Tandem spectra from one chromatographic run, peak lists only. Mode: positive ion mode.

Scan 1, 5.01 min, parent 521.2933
[133.0879:6]; [449.2738:8]; [463.2871:11]; [481.2691:5]; [521.2923:100]

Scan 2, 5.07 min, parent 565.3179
[133.0853:5]; [155.0640:3]; [493.2846:3]; [507.2890:4]; [525.2841:4]; [565.3190:100]

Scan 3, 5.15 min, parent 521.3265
[133.0852:16]; [166.0843:6]; [177.1112:7]; [521.3289:100]

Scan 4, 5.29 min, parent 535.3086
[433.2821:4]; [463.2929:8]; [477.3042:10]; [478.3147:7]; [535.3098:100]

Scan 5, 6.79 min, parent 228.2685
[118.0865:5]; [212.2370:7]; [228.2679:100]

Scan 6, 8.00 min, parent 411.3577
[110.0578:5]; [124.0752:19]; [125.0582:25]; [126.0626:5]; [142.0837:5]; [152.0698:38]; [153.0544:100]; [154.0570:8]; [169.0961:6]; [170.0804:73]; [171.0837:10]; [187.1061:9]; [281.2234:5]; [282.2077:10]; [299.2348:6]; [371.1634:3]; [372.1670:4]; [411.3528:3]

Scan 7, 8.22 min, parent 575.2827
[455.3322:10]; [495.3250:7]; [575.2819:100]

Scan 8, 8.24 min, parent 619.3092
[142.9361:4]; [499.3585:7]; [539.3458:2]; [617.3636:4]; [619.3075:100]

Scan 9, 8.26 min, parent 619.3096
[239.0931:1]; [499.3596:8]; [500.3666:2]; [501.3668:2]; [539.3419:2]; [617.3667:2]; [619.3093:100]

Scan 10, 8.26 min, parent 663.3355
[543.3866:6]; [544.3979:2]; [663.3345:100]

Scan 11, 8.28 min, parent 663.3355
[543.3887:5]; [544.3898:3]; [663.3345:100]

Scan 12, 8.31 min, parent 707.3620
[587.4111:4]; [605.4225:4]; [607.4192:8]; [608.4335:3]; [707.3618:100]

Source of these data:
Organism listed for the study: Homo sapiens
Mass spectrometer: maXis
Preparation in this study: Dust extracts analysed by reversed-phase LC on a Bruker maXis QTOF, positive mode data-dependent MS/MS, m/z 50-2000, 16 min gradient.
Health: no asthma
Material: child mattress dust
Dataset: Mattress Dust
